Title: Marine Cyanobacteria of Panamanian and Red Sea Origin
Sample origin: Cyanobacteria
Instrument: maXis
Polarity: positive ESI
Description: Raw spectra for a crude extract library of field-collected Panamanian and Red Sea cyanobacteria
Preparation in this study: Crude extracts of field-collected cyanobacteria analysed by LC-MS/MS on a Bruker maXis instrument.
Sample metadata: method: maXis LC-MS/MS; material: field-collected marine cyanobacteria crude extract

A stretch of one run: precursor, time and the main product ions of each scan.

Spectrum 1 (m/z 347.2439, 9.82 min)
[119.090,16]; [130.087,16]; [135.110,15]; [137.046,16]; [149.042,29]; [159.112,16];
[163.057,29]; [171.118,22]; [189.072,16]; [191.089,13]; [308.153,17]; [327.219,13];
[329.241,17]; [329.281,11]; [343.095,16]; [344.285,13]; [345.291,59]; [347.239,100]

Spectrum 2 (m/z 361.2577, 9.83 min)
[121.102,9]; [133.100,8]; [145.102,7]; [161.133,9]; [163.056,8]; [167.053,8];
[175.058,16]; [175.148,8]; [187.150,11]; [191.177,8]; [201.163,11]; [203.178,12];
[217.103,10]; [259.154,11]; [313.292,8]; [359.240,27]; [359.356,9]; [361.255,100]

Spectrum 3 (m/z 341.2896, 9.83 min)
[109.101,5]; [135.119,5]; [137.130,10]; [289.294,4]; [339.271,100]; [341.285,35]

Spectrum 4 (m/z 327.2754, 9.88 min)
[95.086,12]; [109.101,17]; [123.118,9]; [144.089,8]; [145.102,7]; [147.082,8];
[161.134,7]; [165.134,8]; [169.102,8]; [173.099,9]; [173.132,8]; [229.145,9];
[241.043,9]; [243.234,8]; [279.222,9]; [285.281,9]; [325.258,21]; [327.272,100]

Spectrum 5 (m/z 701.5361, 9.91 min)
[341.286,17]; [349.255,27]; [350.259,17]; [351.269,58]; [361.255,100]; [362.258,18];
[363.273,69]; [364.278,20]; [365.285,17]; [371.243,33]; [373.253,47]; [374.254,22];
[375.269,42]; [376.274,27]; [385.255,20]; [387.263,22]; [607.258,21]; [627.280,18]

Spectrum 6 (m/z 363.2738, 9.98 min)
[95.087,14]; [107.088,7]; [109.102,14]; [123.117,8]; [133.100,7]; [135.117,16];
[147.116,11]; [151.056,8]; [161.133,8]; [163.059,10]; [173.133,7]; [177.073,8];
[177.167,7]; [189.076,9]; [189.162,11]; [311.273,7]; [361.255,78]; [363.270,100]

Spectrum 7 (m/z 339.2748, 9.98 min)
[95.087,9]; [97.097,5]; [105.068,5]; [109.102,4]; [121.102,4]; [123.116,14];
[133.102,3]; [137.132,4]; [157.100,7]; [161.094,6]; [191.182,6]; [192.188,3];
[233.222,4]; [243.181,4]; [289.287,7]; [337.166,3]; [337.254,39]; [339.272,100]

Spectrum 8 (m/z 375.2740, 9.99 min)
[146.101,8]; [147.116,5]; [148.036,5]; [155.084,7]; [161.134,10]; [165.074,5];
[167.061,5]; [177.075,6]; [189.072,8]; [189.161,7]; [299.188,6]; [307.142,6];
[315.255,4]; [326.291,7]; [337.250,7]; [358.276,6]; [373.256,52]; [375.272,100]

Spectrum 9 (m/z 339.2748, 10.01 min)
[95.086,13]; [107.088,4]; [109.102,4]; [119.092,5]; [123.117,4]; [135.118,7];
[137.129,7]; [138.136,5]; [149.135,6]; [171.116,7]; [213.163,4]; [233.230,4];
[262.264,5]; [289.287,7]; [321.262,5]; [337.257,25]; [339.272,100]

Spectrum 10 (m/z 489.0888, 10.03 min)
[105.932,7]; [121.028,10]; [135.116,7]; [149.024,100]; [150.027,10]; [172.956,11];
[205.087,6]; [275.154,6]; [283.191,6]; [299.125,8]; [387.270,6]; [388.272,6];
[417.024,11]; [419.023,8]; [421.200,6]; [486.308,8]; [487.463,6]; [489.089,32]

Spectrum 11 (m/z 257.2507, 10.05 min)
[95.132,3]; [97.101,4]; [117.091,7]; [135.101,3]; [135.116,5]; [139.107,4];
[145.122,4]; [149.134,4]; [163.147,4]; [164.149,3]; [173.154,4]; [175.154,3];
[177.181,3]; [187.114,3]; [187.172,7]; [192.092,3]; [237.222,3]; [257.249,100]

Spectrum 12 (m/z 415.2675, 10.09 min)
[122.067,7]; [215.188,8]; [295.222,9]; [371.240,30]; [372.231,8]; [373.214,9];
[373.255,95]; [374.258,17]; [375.269,100]; [376.273,28]; [377.258,20]; [391.266,17];
[393.277,15]; [397.296,11]; [413.283,14]; [413.342,13]; [413.396,7]; [415.263,23]

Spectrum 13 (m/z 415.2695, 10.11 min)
[165.098,8]; [277.213,8]; [281.244,8]; [331.214,10]; [372.244,9]; [373.256,91];
[374.254,27]; [375.267,100]; [376.270,21]; [377.280,16]; [385.291,8]; [393.277,18];
[397.311,8]; [412.280,9]; [412.388,13]; [413.283,18]; [413.400,9]; [415.264,27]

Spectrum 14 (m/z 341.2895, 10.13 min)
[93.070,5]; [109.103,9]; [119.084,3]; [149.132,9]; [151.171,4]; [155.096,3];
[159.114,4]; [163.146,8]; [209.224,3]; [234.232,3]; [250.171,6]; [289.288,4];
[307.168,4]; [339.227,3]; [339.272,79]; [341.287,100]

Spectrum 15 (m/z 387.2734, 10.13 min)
[162.046,6]; [175.156,5]; [183.118,8]; [189.074,6]; [199.056,6]; [207.125,6];
[227.183,7]; [235.020,6]; [237.168,6]; [242.109,7]; [277.173,5]; [283.272,6];
[291.132,5]; [337.288,6]; [349.253,9]; [384.237,7]; [385.253,100]; [387.269,97]

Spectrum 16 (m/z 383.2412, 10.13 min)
[161.133,8]; [173.103,8]; [183.124,8]; [190.079,7]; [203.140,7]; [215.182,9];
[269.132,11]; [279.221,7]; [313.202,25]; [325.299,7]; [331.222,12]; [365.282,8];
[365.323,11]; [380.290,20]; [381.185,12]; [381.225,24]; [381.291,36]; [383.237,100]

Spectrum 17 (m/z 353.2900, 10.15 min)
[105.068,4]; [107.086,8]; [109.104,10]; [121.101,8]; [123.118,7]; [133.102,6];
[135.115,13]; [137.135,5]; [149.131,12]; [163.149,9]; [177.164,6]; [189.164,4];
[191.179,4]; [205.193,4]; [301.289,5]; [303.305,4]; [351.272,86]; [353.288,100]

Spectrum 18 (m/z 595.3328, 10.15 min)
[313.208,5]; [333.247,3]; [435.215,5]; [436.251,3]; [479.238,7]; [493.253,3];
[523.273,4]; [524.279,4]; [550.307,3]; [551.298,12]; [552.307,5]; [567.295,10];
[567.332,9]; [568.295,6]; [577.318,5]; [593.334,3]; [593.396,4]; [595.329,100]

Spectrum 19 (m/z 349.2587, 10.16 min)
[109.101,7]; [135.118,7]; [149.042,11]; [149.133,8]; [161.131,7]; [163.058,10];
[163.147,10]; [167.048,7]; [171.114,9]; [175.146,8]; [177.163,9]; [190.162,8];
[301.288,8]; [346.317,8]; [347.192,7]; [347.242,12]; [347.312,9]; [349.256,100]

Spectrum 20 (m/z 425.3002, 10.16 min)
[135.119,10]; [151.975,10]; [197.132,10]; [222.114,22]; [313.207,18]; [329.287,10];
[331.221,11]; [383.236,49]; [384.244,24]; [385.252,100]; [386.260,25]; [387.269,56];
[388.273,13]; [403.266,16]; [404.281,14]; [405.284,15]; [423.272,20]; [425.295,40]

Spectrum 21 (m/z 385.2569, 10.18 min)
[133.104,3]; [157.100,5]; [163.055,3]; [199.114,4]; [199.147,4]; [203.089,4];
[244.165,3]; [269.137,3]; [299.186,5]; [355.120,4]; [367.262,7]; [367.294,4];
[368.294,5]; [369.272,4]; [370.266,4]; [383.238,23]; [383.292,19]; [385.255,100]

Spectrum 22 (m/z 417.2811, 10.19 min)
[281.154,12]; [320.181,9]; [373.250,31]; [374.255,16]; [375.269,100]; [376.271,45];
[377.281,22]; [378.263,13]; [391.267,12]; [393.276,10]; [394.292,10]; [395.284,10];
[398.316,15]; [414.266,8]; [414.293,9]; [415.201,12]; [415.257,11]; [417.279,25]

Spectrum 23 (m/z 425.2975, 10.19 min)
[173.062,8]; [173.099,9]; [203.178,11]; [295.196,8]; [366.289,7]; [377.302,8];
[383.240,44]; [384.239,8]; [385.255,100]; [386.251,23]; [387.269,74]; [388.269,8];
[403.263,9]; [404.265,11]; [405.274,9]; [423.269,26]; [423.318,13]; [425.297,24]

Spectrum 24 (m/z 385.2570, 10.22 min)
[145.098,9]; [147.120,11]; [149.131,9]; [157.101,8]; [159.114,8]; [169.104,8];
[171.087,15]; [171.111,10]; [173.130,9]; [189.072,15]; [211.139,9]; [213.166,8];
[229.208,8]; [271.150,9]; [276.204,8]; [311.268,9]; [383.238,24]; [385.254,100]

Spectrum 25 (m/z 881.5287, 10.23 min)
[250.086,10]; [321.214,9]; [339.222,17]; [375.269,15]; [377.271,9]; [463.318,9];
[467.305,10]; [479.350,9]; [487.315,17]; [493.279,9]; [519.351,12]; [530.355,9];
[531.305,8]; [535.266,8]; [596.331,10]; [603.456,9]; [697.376,12]; [881.519,100]

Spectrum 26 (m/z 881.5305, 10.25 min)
[221.115,7]; [283.181,8]; [339.225,10]; [437.311,10]; [473.298,7]; [481.263,9];
[483.332,7]; [485.369,10]; [494.281,9]; [495.372,8]; [508.339,9]; [523.370,9];
[567.295,7]; [595.338,8]; [596.338,7]; [603.462,12]; [604.477,10]; [881.525,100]

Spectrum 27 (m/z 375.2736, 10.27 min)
[119.087,6]; [137.039,3]; [145.101,4]; [149.039,3]; [153.047,4]; [163.146,3];
[173.135,3]; [175.060,4]; [175.142,3]; [189.073,3]; [203.090,5]; [219.219,3];
[259.151,3]; [355.250,3]; [357.262,3]; [373.253,20]; [373.321,4]; [375.271,100]

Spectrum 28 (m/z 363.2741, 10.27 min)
[95.084,5]; [119.088,3]; [151.058,4]; [157.102,3]; [161.133,4]; [163.058,6];
[164.064,3]; [165.072,6]; [175.057,4]; [175.147,5]; [177.163,4]; [191.183,5];
[209.134,3]; [265.255,3]; [315.305,7]; [339.226,3]; [361.256,21]; [363.272,100]

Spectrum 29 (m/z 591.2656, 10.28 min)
[114.000,9]; [215.112,8]; [277.922,8]; [319.128,9]; [319.170,8]; [344.198,8];
[389.282,10]; [432.235,10]; [493.266,9]; [503.205,10]; [531.241,31]; [532.246,10];
[533.253,11]; [563.226,9]; [573.432,8]; [588.380,8]; [589.350,10]; [591.260,100]

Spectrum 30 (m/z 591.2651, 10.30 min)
[213.133,6]; [239.118,6]; [459.312,5]; [491.236,8]; [531.233,22]; [532.239,7];
[563.249,10]; [573.493,6]; [576.240,7]; [577.134,6]; [588.279,6]; [588.506,6];
[589.248,6]; [589.331,14]; [589.366,8]; [589.518,7]; [589.556,6]; [591.258,100]

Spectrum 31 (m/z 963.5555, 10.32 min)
[109.100,10]; [343.191,10]; [432.226,21]; [433.228,14]; [479.340,12]; [537.406,10];
[555.319,11]; [577.279,14]; [583.287,10]; [609.303,20]; [613.352,14]; [627.318,100];
[628.320,16]; [629.327,16]; [640.287,17]; [929.537,11]; [930.534,11]; [963.556,19]

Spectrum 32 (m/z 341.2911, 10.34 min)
[95.082,6]; [109.100,6]; [123.115,7]; [135.117,4]; [137.132,5]; [143.085,7];
[145.099,5]; [151.145,4]; [155.044,4]; [160.127,4]; [165.090,4]; [172.082,4];
[181.015,4]; [258.951,4]; [289.285,5]; [339.223,8]; [339.271,41]; [341.286,100]

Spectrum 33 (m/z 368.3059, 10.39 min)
[96.087,10]; [109.098,12]; [121.103,18]; [123.115,12]; [127.076,10]; [139.147,9];
[148.116,13]; [161.123,9]; [163.144,15]; [171.118,9]; [174.108,10]; [185.003,10];
[197.142,10]; [219.091,9]; [233.226,8]; [365.287,20]; [366.291,100]; [368.306,33]

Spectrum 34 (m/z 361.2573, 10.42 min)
[61.033,14]; [95.087,19]; [119.083,23]; [147.117,15]; [150.053,14]; [151.057,23];
[157.100,19]; [163.056,31]; [175.060,22]; [177.071,17]; [177.101,15]; [186.144,15];
[191.087,22]; [205.105,20]; [267.271,20]; [341.306,28]; [358.311,16]; [361.256,100]

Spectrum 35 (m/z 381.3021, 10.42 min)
[105.069,14]; [133.099,6]; [135.111,6]; [147.117,7]; [151.144,12]; [155.086,8];
[161.128,7]; [169.098,13]; [182.099,7]; [185.094,8]; [245.228,9]; [280.219,6];
[284.293,12]; [316.798,7]; [365.277,8]; [378.298,16]; [379.302,100]; [381.304,37]

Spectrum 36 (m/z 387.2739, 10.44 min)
[119.090,9]; [125.100,8]; [133.099,14]; [151.057,16]; [160.089,9]; [161.139,9];
[162.052,8]; [175.059,11]; [189.070,11]; [199.149,11]; [203.090,10]; [231.116,11];
[269.223,12]; [283.236,10]; [369.269,13]; [385.252,92]; [385.297,20]; [387.269,100]

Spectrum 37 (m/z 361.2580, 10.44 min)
[105.069,50]; [119.083,37]; [135.027,41]; [135.118,34]; [163.059,95]; [173.133,40];
[175.059,52]; [177.073,58]; [185.041,37]; [194.157,35]; [219.114,51]; [249.252,40];
[260.252,35]; [267.264,92]; [313.291,54]; [341.304,78]; [359.305,39]; [361.255,100]

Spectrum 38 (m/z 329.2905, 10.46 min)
[210.118,6]; [245.195,9]; [327.267,4]; [327.311,4]; [327.352,5]; [329.288,100]

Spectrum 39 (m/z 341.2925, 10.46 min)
[109.101,12]; [131.086,8]; [143.087,7]; [163.150,5]; [175.116,6]; [181.105,6];
[189.130,6]; [289.291,7]; [291.304,10]; [339.227,6]; [339.276,35]; [341.289,100]

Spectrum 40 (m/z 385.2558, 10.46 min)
[119.089,8]; [149.131,10]; [159.119,6]; [171.121,6]; [177.070,8]; [183.123,6];
[189.086,8]; [203.087,11]; [322.327,8]; [337.296,7]; [338.276,8]; [368.244,11];
[369.276,11]; [382.275,8]; [383.165,8]; [383.234,13]; [383.318,14]; [385.251,100]

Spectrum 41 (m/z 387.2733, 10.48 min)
[153.037,10]; [163.060,7]; [173.138,5]; [185.127,6]; [189.069,9]; [203.094,6];
[239.180,5]; [257.128,6]; [272.162,5]; [315.200,8]; [351.276,8]; [366.323,7];
[369.254,5]; [382.255,7]; [385.251,51]; [385.310,11]; [385.379,6]; [387.270,100]

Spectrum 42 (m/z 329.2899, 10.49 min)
[86.073,6]; [144.096,7]; [163.149,7]; [191.115,6]; [309.205,7]; [309.313,5];
[329.287,100]

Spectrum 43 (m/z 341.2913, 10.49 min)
[95.082,13]; [109.103,14]; [123.118,13]; [124.120,6]; [145.107,6]; [187.146,8];
[240.225,8]; [253.143,8]; [323.274,5]; [339.272,30]; [341.287,100]

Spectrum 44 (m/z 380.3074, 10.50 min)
[93.074,10]; [123.118,8]; [133.101,8]; [147.118,13]; [163.147,13]; [171.116,16];
[173.096,13]; [175.152,9]; [181.128,9]; [183.116,8]; [203.182,11]; [269.228,10];
[284.294,22]; [323.243,9]; [339.175,12]; [377.282,20]; [378.292,100]; [380.305,56]

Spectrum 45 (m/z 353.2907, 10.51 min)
[95.085,9]; [97.103,3]; [107.086,4]; [109.101,4]; [121.103,3]; [129.077,3];
[135.116,7]; [137.131,4]; [161.133,3]; [163.150,4]; [183.026,3]; [205.196,3];
[207.211,3]; [245.223,3]; [303.297,4]; [335.192,3]; [351.268,32]; [353.287,100]

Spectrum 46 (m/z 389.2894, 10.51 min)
[107.084,4]; [133.097,7]; [143.085,6]; [145.099,6]; [149.028,6]; [149.130,8];
[163.057,6]; [190.076,5]; [203.089,5]; [231.116,8]; [241.837,5]; [285.257,8];
[339.311,5]; [351.263,17]; [354.816,5]; [386.259,6]; [387.270,61]; [389.288,100]

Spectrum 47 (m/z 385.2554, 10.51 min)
[105.063,5]; [109.100,10]; [143.081,6]; [143.967,7]; [145.065,7]; [146.098,7];
[159.113,8]; [169.100,5]; [175.045,5]; [182.107,7]; [203.095,7]; [247.123,8];
[284.294,13]; [364.303,5]; [369.265,9]; [383.245,9]; [383.325,17]; [385.252,100]

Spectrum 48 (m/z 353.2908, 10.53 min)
[95.082,5]; [107.085,7]; [111.116,4]; [121.105,11]; [123.118,5]; [137.137,3];
[145.104,3]; [149.133,10]; [163.150,3]; [189.124,5]; [191.183,4]; [207.221,3];
[300.204,4]; [303.309,8]; [323.266,3]; [337.286,5]; [351.269,48]; [353.288,100]

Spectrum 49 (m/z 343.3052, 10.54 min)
[95.113,9]; [125.133,7]; [137.137,6]; [157.100,6]; [158.106,6]; [171.114,5];
[179.173,6]; [187.068,8]; [189.151,5]; [230.197,7]; [235.247,6]; [283.265,7];
[305.996,7]; [341.286,100]; [343.301,83]

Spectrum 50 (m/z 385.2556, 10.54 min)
[105.069,18]; [109.102,11]; [121.099,10]; [135.114,11]; [149.132,13]; [157.102,8];
[163.057,19]; [199.145,13]; [202.080,8]; [228.982,11]; [244.122,12]; [271.155,17];
[362.651,10]; [373.668,11]; [382.313,10]; [383.240,23]; [383.310,18]; [385.251,100]

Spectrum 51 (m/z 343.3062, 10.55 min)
[97.099,6]; [105.037,6]; [109.104,7]; [110.107,6]; [119.052,5]; [125.135,7];
[131.091,6]; [141.096,8]; [159.079,12]; [161.138,7]; [165.167,6]; [209.084,6];
[231.206,6]; [235.877,7]; [243.178,10]; [281.320,8]; [341.289,100]; [343.302,84]

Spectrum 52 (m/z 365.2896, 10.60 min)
[95.084,5]; [107.084,6]; [109.099,8]; [119.085,12]; [121.104,6]; [123.116,8];
[130.086,10]; [133.103,5]; [135.117,8]; [147.117,6]; [149.023,11]; [149.132,10];
[151.150,6]; [163.056,8]; [163.151,6]; [177.162,7]; [363.270,42]; [365.287,100]

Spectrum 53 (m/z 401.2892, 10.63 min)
[107.090,10]; [109.108,11]; [133.103,11]; [145.101,10]; [149.138,9]; [159.115,9];
[173.130,8]; [187.150,16]; [189.075,9]; [217.115,11]; [243.116,8]; [269.137,8];
[289.201,8]; [351.302,8]; [385.344,8]; [399.271,72]; [399.351,12]; [401.287,100]

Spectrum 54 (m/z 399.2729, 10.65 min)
[147.113,13]; [159.113,9]; [161.095,13]; [163.073,8]; [185.133,14]; [189.069,10];
[201.073,9]; [224.104,9]; [249.163,10]; [291.047,9]; [364.317,13]; [381.277,9];
[382.318,9]; [383.342,9]; [396.348,9]; [397.253,39]; [397.325,24]; [399.268,100]

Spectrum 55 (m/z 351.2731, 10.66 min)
[95.086,30]; [107.081,22]; [117.037,31]; [117.073,26]; [127.151,30]; [151.150,23];
[152.146,31]; [163.146,41]; [219.211,19]; [303.294,26]; [331.300,21]; [348.323,49];
[349.180,22]; [349.288,48]; [349.328,20]; [351.270,100]

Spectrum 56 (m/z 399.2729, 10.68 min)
[149.117,5]; [157.096,10]; [173.133,6]; [185.135,6]; [197.130,5]; [211.151,5];
[211.213,5]; [229.111,6]; [241.193,5]; [303.224,5]; [351.307,6]; [355.295,6];
[367.268,5]; [383.285,5]; [383.331,6]; [397.254,12]; [397.316,17]; [399.271,100]

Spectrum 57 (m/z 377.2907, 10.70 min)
[105.069,5]; [107.086,7]; [109.102,4]; [133.100,5]; [135.117,6]; [147.114,5];
[149.042,6]; [149.133,9]; [151.150,5]; [163.058,9]; [163.147,7]; [175.056,5];
[177.073,6]; [189.165,6]; [191.178,5]; [203.089,5]; [375.268,28]; [377.288,100]

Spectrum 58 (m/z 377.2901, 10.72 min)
[107.083,4]; [109.100,4]; [111.114,4]; [135.118,9]; [147.116,4]; [149.041,9];
[149.132,4]; [159.120,5]; [163.057,11]; [163.145,5]; [175.148,4]; [177.074,4];
[187.148,4]; [189.076,4]; [203.177,4]; [205.103,7]; [375.270,21]; [377.287,100]

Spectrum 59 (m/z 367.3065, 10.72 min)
[93.069,4]; [95.085,4]; [107.084,10]; [109.099,9]; [110.101,5]; [121.102,4];
[135.121,4]; [147.085,4]; [149.132,9]; [161.130,5]; [163.151,4]; [177.162,4];
[191.181,5]; [197.130,4]; [203.179,6]; [315.305,7]; [365.287,75]; [367.301,100]

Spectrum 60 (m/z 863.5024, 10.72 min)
[432.230,12]; [507.275,19]; [508.270,13]; [522.302,13]; [550.322,9]; [594.314,20];
[595.324,15]; [596.333,10]; [627.318,33]; [628.326,19]; [705.399,7]; [713.408,7];
[730.409,12]; [731.415,44]; [732.420,20]; [733.422,11]; [744.474,8]; [863.496,100]

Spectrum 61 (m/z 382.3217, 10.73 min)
[107.090,15]; [109.101,24]; [115.908,18]; [119.085,15]; [123.116,53]; [125.131,13];
[133.900,18]; [137.142,18]; [143.088,15]; [145.103,17]; [191.180,14]; [197.130,23];
[255.122,16]; [331.336,18]; [363.325,33]; [379.305,44]; [380.304,100]; [382.318,82]

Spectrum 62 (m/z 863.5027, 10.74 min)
[432.225,27]; [507.275,36]; [508.277,19]; [521.297,14]; [522.302,25]; [551.333,13];
[577.315,16]; [594.323,20]; [595.328,45]; [596.330,10]; [609.304,10]; [627.316,46];
[628.324,14]; [658.395,11]; [713.404,10]; [731.415,50]; [732.419,19]; [863.493,100]

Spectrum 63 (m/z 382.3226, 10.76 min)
[95.085,13]; [109.101,23]; [120.090,12]; [135.113,14]; [157.099,17]; [161.101,13];
[163.147,12]; [169.098,19]; [171.112,13]; [176.152,16]; [177.161,12]; [179.180,13];
[220.113,13]; [330.334,13]; [363.319,16]; [379.299,54]; [380.306,100]; [380.398,13]

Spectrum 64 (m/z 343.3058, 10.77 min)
[95.083,7]; [97.101,4]; [111.117,4]; [112.120,4]; [123.118,6]; [131.084,4];
[142.074,4]; [175.120,4]; [189.129,5]; [221.226,4]; [243.187,5]; [341.284,22];
[341.334,4]; [343.304,100]

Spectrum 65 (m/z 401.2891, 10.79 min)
[131.081,6]; [133.103,12]; [141.080,7]; [149.130,7]; [151.056,8]; [175.056,10];
[187.143,10]; [189.159,9]; [203.081,9]; [221.189,6]; [253.197,9]; [273.168,6];
[353.323,10]; [363.265,7]; [381.308,7]; [399.267,64]; [399.328,8]; [401.287,100]

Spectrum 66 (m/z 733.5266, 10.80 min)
[134.045,15]; [265.219,30]; [272.258,20]; [353.290,11]; [363.272,11]; [365.284,21];
[367.302,21]; [368.310,11]; [377.285,29]; [379.303,17]; [380.312,12]; [389.284,23];
[715.511,16]; [716.517,19]; [731.409,13]; [731.533,12]; [731.581,12]; [733.519,100]

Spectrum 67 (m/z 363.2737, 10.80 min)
[109.099,18]; [121.102,19]; [131.083,19]; [135.121,19]; [149.022,49]; [151.150,23];
[161.138,28]; [163.057,31]; [163.802,22]; [164.056,21]; [166.172,20]; [167.055,31];
[191.180,28]; [219.209,25]; [345.311,23]; [360.318,22]; [361.333,67]; [363.272,100]

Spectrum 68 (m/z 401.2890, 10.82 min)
[117.067,11]; [145.098,13]; [147.115,11]; [159.116,11]; [171.116,11]; [175.057,9];
[201.067,9]; [201.166,13]; [203.091,9]; [241.196,12]; [257.228,9]; [270.145,8];
[327.186,8]; [381.315,8]; [385.342,8]; [399.269,92]; [399.321,11]; [401.285,100]

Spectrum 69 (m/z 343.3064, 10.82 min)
[111.122,6]; [341.155,3]; [341.286,19]; [343.304,100]

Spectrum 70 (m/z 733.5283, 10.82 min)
[180.030,18]; [184.074,11]; [198.041,13]; [215.067,11]; [272.260,12]; [365.291,20];
[366.288,11]; [367.306,21]; [377.287,15]; [378.282,16]; [379.302,17]; [390.292,11];
[408.239,11]; [426.261,14]; [443.271,11]; [731.485,13]; [731.578,12]; [733.518,100]

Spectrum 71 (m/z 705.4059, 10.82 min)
[78.107,15]; [195.092,15]; [213.173,18]; [255.118,22]; [268.087,15]; [329.139,15];
[343.298,16]; [344.301,20]; [353.291,19]; [365.285,27]; [367.307,18]; [594.313,27];
[595.329,55]; [596.328,31]; [635.408,15]; [663.394,60]; [689.413,17]; [705.402,100]

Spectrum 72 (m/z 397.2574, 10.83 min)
[92.997,47]; [131.080,35]; [133.100,68]; [147.028,47]; [158.101,72]; [171.119,31];
[191.001,35]; [213.160,48]; [289.215,45]; [311.242,48]; [361.289,50]; [373.218,35];
[377.330,47]; [378.345,32]; [379.314,73]; [394.325,45]; [395.246,32]; [395.329,100]

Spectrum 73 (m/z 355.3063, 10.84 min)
[95.084,3]; [109.101,4]; [111.115,6]; [135.114,5]; [137.133,3]; [146.062,4];
[173.093,4]; [174.994,4]; [177.160,3]; [191.183,6]; [298.167,4]; [303.307,6];
[306.198,4]; [313.296,3]; [331.301,4]; [339.313,4]; [353.287,34]; [355.304,100]

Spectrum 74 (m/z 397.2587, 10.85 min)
[147.115,23]; [151.077,29]; [163.161,37]; [180.177,34]; [181.075,35]; [209.130,28];
[339.256,36]; [379.296,50]; [379.330,40]; [394.315,50]; [395.330,68]; [397.253,100]
